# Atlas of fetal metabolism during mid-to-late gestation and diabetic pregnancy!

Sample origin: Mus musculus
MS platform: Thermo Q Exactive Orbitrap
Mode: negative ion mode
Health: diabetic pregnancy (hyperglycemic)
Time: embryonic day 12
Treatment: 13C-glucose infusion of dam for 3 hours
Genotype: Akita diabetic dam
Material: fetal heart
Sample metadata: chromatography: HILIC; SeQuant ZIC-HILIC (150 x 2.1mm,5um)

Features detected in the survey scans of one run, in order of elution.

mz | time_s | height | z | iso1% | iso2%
221.009 | 424 | 4.1e4 | - | - | -
375.114 | 427 | 1.8e5 | 1 | 39 | -
195.079 | 427 | 1.6e5 | - | - | -
403.053 | 427 | 1.5e5 | - | - | -
331.071 | 427 | 1.2e5 | - | - | -
299.024 | 427 | 1.1e5 | - | - | -
195.043 | 427 | 1.1e5 | - | - | -
391.109 | 427 | 8.6e4 | - | - | -
256.049 | 427 | 8.5e4 | - | - | -
182.971 | 427 | 8.2e4 | - | - | -
413.110 | 427 | 8.1e4 | - | - | -
182.956 | 427 | 5.9e4 | - | - | -
216.050 | 427 | 5.8e4 | - | - | -
403.135 | 427 | 5.1e4 | - | - | -
375.140 | 427 | 4.5e4 | - | - | -
195.089 | 427 | 4.3e4 | - | - | -
443.120 | 427 | 4.1e4 | - | - | -
306.100 | 427 | 3.8e4 | - | - | -
289.050 | 427 | 2.8e4 | - | - | -
201.070 | 430 | 2.4e5 | - | - | -
436.158 | 430 | 1.9e5 | - | - | -
103.998 | 430 | 1.6e5 | - | - | -
382.103 | 430 | 1.6e5 | - | - | -
215.069 | 430 | 1.5e5 | - | - | -
397.115 | 430 | 1.2e5 | 1 | 34 | -
198.060 | 430 | 1.1e5 | - | - | -
189.076 | 430 | 1.1e5 | - | - | -
347.075 | 430 | 9.9e4 | - | - | -
399.094 | 430 | 9.6e4 | - | - | -
161.008 | 430 | 8.7e4 | - | - | -
299.101 | 430 | 8.3e4 | - | - | -
177.039 | 430 | 8.2e4 | - | - | -
179.034 | 430 | 7.1e4 | - | - | -
381.134 | 430 | 7.1e4 | - | - | -
442.178 | 430 | 6.9e4 | - | - | -
316.116 | 430 | 6.4e4 | - | - | -
293.010 | 430 | 6.3e4 | - | - | -
388.124 | 430 | 6.0e4 | - | - | -
217.064 | 430 | 5.9e4 | - | - | -
301.124 | 430 | 5.6e4 | - | - | -
214.948 | 430 | 5.5e4 | - | - | -
214.990 | 430 | 5.2e4 | - | - | -
152.995 | 430 | 4.9e4 | - | - | -
78.957 | 430 | 4.4e4 | - | - | -
433.146 | 430 | 4.3e4 | - | - | -
396.119 | 430 | 3.7e4 | - | - | -
201.801 | 430 | 3.5e4 | - | - | -
214.071 | 430 | 3.4e4 | - | - | -
225.054 | 430 | 3.3e4 | - | - | -
292.103 | 430 | 3.1e4 | - | - | -
426.129 | 430 | 2.9e4 | - | - | -
247.058 | 433 | 2.4e5 | - | - | -
181.965 | 433 | 1.8e5 | - | - | -
304.134 | 433 | 1.4e5 | - | - | -
427.125 | 433 | 1.1e5 | - | - | -
226.048 | 433 | 9.6e4 | - | - | -
310.114 | 433 | 8.4e4 | - | - | -
386.109 | 433 | 8.4e4 | - | - | -
233.030 | 433 | 7.2e4 | - | - | -
229.082 | 433 | 7.2e4 | - | - | -
334.125 | 433 | 6.6e4 | - | - | -
205.071 | 433 | 6.4e4 | - | - | -
328.116 | 433 | 6.3e4 | - | - | -
206.038 | 433 | 5.9e4 | - | - | -
302.101 | 433 | 4.6e4 | - | - | -
417.188 | 433 | 4.4e4 | - | - | -
79.955 | 437 | 2.8e5 | - | - | -
143.034 | 437 | 2.7e5 | - | - | -
335.095 | 437 | 2.7e5 | - | - | -
506.124 | 437 | 2.6e5 | - | - | -
134.893 | 437 | 2.4e5 | - | - | -
330.076 | 437 | 2.0e5 | - | - | -
123.047 | 437 | 1.9e5 | - | - | -
277.058 | 437 | 1.8e5 | - | - | -
334.081 | 437 | 1.8e5 | - | - | -
214.999 | 437 | 1.6e5 | - | - | -
211.082 | 437 | 1.6e5 | - | - | -
297.972 | 437 | 1.5e5 | - | - | -
359.119 | 437 | 1.3e5 | - | - | -
365.139 | 437 | 1.2e5 | - | - | -
138.030 | 437 | 1.1e5 | - | - | -
316.145 | 437 | 1.0e5 | - | - | -
116.927 | 437 | 8.4e4 | - | - | -
136.890 | 437 | 8.1e4 | - | - | -
96.976 | 437 | 8.0e4 | - | - | -
273.000 | 437 | 7.8e4 | - | - | -
282.065 | 437 | 7.3e4 | - | - | -
222.061 | 437 | 6.7e4 | - | - | -
221.017 | 437 | 6.2e4 | - | - | -
327.086 | 437 | 6.0e4 | - | - | -
382.048 | 437 | 5.4e4 | - | - | -
206.009 | 437 | 5.0e4 | - | - | -
361.126 | 437 | 5.0e4 | - | - | -
215.076 | 437 | 4.9e4 | - | - | -
215.116 | 437 | 4.5e4 | - | - | -
547.168 | 437 | 3.8e4 | - | - | -
184.933 | 437 | 3.6e4 | - | - | -
553.188 | 437 | 3.5e4 | - | - | -
94.991 | 437 | 2.9e4 | - | - | -
369.110 | 440 | 2.9e5 | - | - | -
370.114 | 440 | 2.3e5 | 1 | 33 | -
366.108 | 440 | 2.3e5 | - | - | -
205.034 | 440 | 2.2e5 | - | - | -
159.065 | 440 | 2.2e5 | - | - | -
105.036 | 440 | 2.1e5 | - | - | -
74.022 | 440 | 2.0e5 | - | - | -
231.098 | 440 | 1.7e5 | - | - | -
242.051 | 440 | 1.7e5 | 1 | 25 | -
167.065 | 440 | 1.6e5 | - | - | -
372.130 | 440 | 1.5e5 | - | - | -
114.027 | 440 | 1.5e5 | - | - | -
182.020 | 440 | 1.5e5 | - | - | -
182.065 | 440 | 1.4e5 | - | - | -
379.145 | 440 | 1.4e5 | - | - | -
182.937 | 440 | 1.0e5 | - | - | -
436.112 | 440 | 9.6e4 | - | - | -
248.071 | 440 | 8.9e4 | - | - | -
376.135 | 440 | 8.7e4 | - | - | -
198.007 | 440 | 8.5e4 | - | - | -
88.030 | 440 | 7.6e4 | - | - | -
182.955 | 440 | 6.9e4 | - | - | -
95.012 | 440 | 6.8e4 | - | - | -
360.122 | 440 | 6.5e4 | - | - | -
184.072 | 440 | 5.7e4 | - | - | -
103.030 | 440 | 5.0e4 | - | - | -
507.101 | 440 | 4.7e4 | - | - | -
163.051 | 440 | 4.4e4 | - | - | -
237.061 | 440 | 4.2e4 | - | - | -
371.083 | 440 | 4.0e4 | - | - | -
407.079 | 440 | 3.8e4 | - | - | -
380.091 | 440 | 3.6e4 | - | - | -
183.069 | 440 | 3.5e4 | - | - | -
630.119 | 443 | 2.8e5 | - | - | -
147.067 | 443 | 2.3e5 | - | - | -
755.134 | 443 | 2.1e5 | - | - | -
336.097 | 443 | 2.0e5 | - | - | -
313.135 | 443 | 1.3e5 | - | - | -
187.060 | 443 | 1.2e5 | - | - | -
162.048 | 443 | 7.8e4 | - | - | -
88.048 | 443 | 7.6e4 | - | - | -
179.996 | 443 | 7.5e4 | - | - | -
438.149 | 443 | 7.1e4 | - | - | -
72.016 | 443 | 6.7e4 | - | - | -
308.118 | 443 | 6.4e4 | - | - | -
183.029 | 443 | 6.2e4 | - | - | -
112.050 | 443 | 6.1e4 | - | - | -
309.121 | 443 | 5.2e4 | - | - | -
164.054 | 443 | 4.7e4 | - | - | -
122.044 | 443 | 4.4e4 | - | - | -
757.131 | 443 | 4.4e4 | - | - | -
117.036 | 443 | 3.6e4 | - | - | -
309.087 | 446 | 2.3e5 | - | - | -
374.036 | 446 | 2.1e5 | - | - | -
432.128 | 446 | 1.7e5 | 1 | 33 | -
131.034 | 446 | 1.7e5 | - | - | -
880.149 | 446 | 1.2e5 | - | - | -
115.030 | 446 | 1.1e5 | - | - | -
175.060 | 446 | 8.7e4 | - | - | -
136.051 | 446 | 7.3e4 | - | - | -
248.975 | 446 | 6.1e4 | - | - | -
144.037 | 446 | 6.0e4 | - | - | -
253.013 | 446 | 5.4e4 | - | - | -
197.057 | 446 | 5.2e4 | - | - | -
197.974 | 446 | 4.4e4 | - | - | -
455.090 | 446 | 3.0e4 | - | - | -
250.020 | 449 | 1.3e5 | - | - | -
102.026 | 449 | 1.1e5 | - | - | -
262.056 | 449 | 8.5e4 | - | - | -
167.996 | 449 | 8.1e4 | - | - | -
81.951 | 449 | 7.7e4 | - | - | -
811.587 | 449 | 7.4e4 | 1 | 80 | -
106.979 | 449 | 7.4e4 | - | - | -
190.014 | 449 | 7.4e4 | - | - | -
329.124 | 449 | 6.0e4 | - | - | -
291.086 | 449 | 3.7e4 | - | - | -
93.016 | 449 | 3.4e4 | - | - | -
163.999 | 452 | 2.2e5 | - | - | -
288.075 | 452 | 2.1e5 | 1 | 22 | 14
307.114 | 452 | 2.0e5 | - | - | -
999.108 | 452 | 1.5e5 | - | - | -
173.044 | 452 | 1.2e5 | - | - | -
294.096 | 452 | 9.5e4 | - | - | -
128.006 | 452 | 5.4e4 | - | - | -
249.004 | 452 | 4.8e4 | - | - | -
937.102 | 452 | 4.6e4 | 2 | 152 | -
73.019 | 452 | 4.3e4 | - | - | -
93.971 | 452 | 4.0e4 | - | - | -
142.050 | 452 | 3.1e4 | - | - | -
325.125 | 455 | 2.9e5 | 1 | 31 | 28
123.998 | 455 | 2.4e5 | - | - | -
148.071 | 455 | 2.2e5 | 1 | 14 | -
331.145 | 455 | 1.3e5 | - | - | -
145.041 | 455 | 1.1e5 | - | - | -
146.058 | 455 | 1.1e5 | - | - | -
145.079 | 455 | 9.8e4 | - | - | -
248.979 | 455 | 9.4e4 | - | - | -
874.595 | 455 | 7.1e4 | - | - | -
110.007 | 455 | 6.5e4 | - | - | -
170.045 | 455 | 6.4e4 | - | - | -
285.022 | 455 | 3.4e4 | - | - | -
